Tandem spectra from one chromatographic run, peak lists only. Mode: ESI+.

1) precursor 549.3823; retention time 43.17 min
#ProductMz|Rel. Int.
137.060|58
138.074|23
140.084|21
167.078|23
193.057|23
212.106|26
234.083|23
266.969|31
293.242|22
296.329|23
312.875|25
382.153|25
410.278|30
410.342|22
417.378|44
418.373|39
507.356|33
546.349|70
547.352|24
547.363|52
547.454|79
549.374|100

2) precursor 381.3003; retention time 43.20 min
#ProductMz|Rel. Int.
102.089|44
128.825|18
130.126|8
139.041|36
140.961|23
160.143|23
168.018|26
221.118|30
261.126|26
302.275|30
312.236|35
313.178|29
317.182|34
322.218|30
339.147|21
344.161|28
379.150|14
379.194|31
379.223|12
379.285|46
381.299|100

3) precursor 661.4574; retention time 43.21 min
#ProductMz|Rel. Int.
123.122|21
138.051|15
185.862|14
226.953|14
301.211|40
302.213|20
317.216|18
327.225|18
334.253|16
357.208|15
363.189|15
380.359|14
389.435|18
407.170|18
407.258|16
495.260|15
613.677|15
658.449|18
659.427|22
659.472|33
659.515|20
661.452|100

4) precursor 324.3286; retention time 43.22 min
#ProductMz|Rel. Int.
58.936|23
62.964|11
92.094|29
125.096|27
138.062|17
163.145|18
170.151|30
173.910|18
188.109|16
196.111|12
202.134|28
242.241|17
252.144|16
278.176|17
284.199|17
291.172|13
303.224|19
305.274|15
308.148|19
312.234|35
322.305|21
324.327|100

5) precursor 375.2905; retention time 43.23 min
#ProductMz|Rel. Int.
96.091|22
103.981|15
198.074|21
229.745|16
266.154|22
266.998|17
268.182|17
287.949|7
289.027|7
289.135|22
307.031|22
307.160|25
322.221|21
327.232|25
351.200|16
361.218|13
370.865|15
373.168|29
373.220|15
373.264|48
375.288|100

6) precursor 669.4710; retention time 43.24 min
#ProductMz|Rel. Int.
135.117|20
276.053|19
301.159|19
301.211|23
307.188|15
311.129|16
317.202|20
341.759|17
359.029|23
367.159|18
390.193|16
390.271|17
463.216|15
494.271|17
535.426|16
550.385|20
637.308|16
666.167|15
666.482|19
666.551|23
667.452|53
669.462|100

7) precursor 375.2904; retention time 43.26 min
#ProductMz|Rel. Int.
102.053|5
153.006|10
203.102|8
205.119|8
263.235|7
293.985|9
306.178|8
306.829|4
317.207|8
322.232|9
324.256|10
327.217|5
329.939|8
333.173|9
333.283|8
336.033|11
355.229|6
372.898|5
373.157|19
373.181|4
373.267|10
375.287|100

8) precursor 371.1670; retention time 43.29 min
#ProductMz|Rel. Int.
116.888|22
135.122|21
156.134|22
169.045|29
221.157|20
253.108|24
255.226|19
301.215|31
302.216|19
324.317|20
327.228|21
329.188|21
329.293|20
351.867|19
356.073|26
368.295|25
368.424|31
369.200|22
369.295|32
369.429|21
369.441|23
371.164|100

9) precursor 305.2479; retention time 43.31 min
#ProductMz|Rel. Int.
91.052|36
112.952|35
126.944|29
209.147|46
212.237|39
218.100|30
250.768|17
256.259|22
262.132|50
288.125|30
292.092|31
302.852|15
303.160|28
303.230|28
305.244|100

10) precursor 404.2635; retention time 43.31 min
#ProductMz|Rel. Int.
99.024|23
115.051|19
126.038|100
126.059|23
127.041|22
128.030|23
135.011|29
160.070|20
173.082|27
184.072|28
251.096|23
258.199|22
269.033|30
305.231|23
337.270|23
339.148|24
360.319|19
363.285|26
389.316|24
402.258|24
402.298|24
404.260|91

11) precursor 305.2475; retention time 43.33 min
#ProductMz|Rel. Int.
136.875|24
191.878|27
196.111|26
198.780|24
201.142|24
208.808|24
212.242|28
213.237|27
222.911|36
235.109|35
237.298|41
258.107|21
263.244|27
285.115|33
301.964|9
303.205|18
305.244|100

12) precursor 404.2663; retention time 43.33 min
#ProductMz|Rel. Int.
95.088|17
99.032|12
105.030|11
114.067|15
122.061|13
126.039|35
147.052|13
168.107|16
198.256|11
226.941|10
287.126|10
306.244|10
309.363|10
310.189|10
339.157|10
347.200|10
356.205|10
363.153|10
375.205|12
402.297|24
402.355|12
404.265|100

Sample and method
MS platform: maXis
This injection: run type: medium control; material: plant feed; dose: 8 mg per 100 uL
Data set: Autism MIA mouse model 20140808
MassIVE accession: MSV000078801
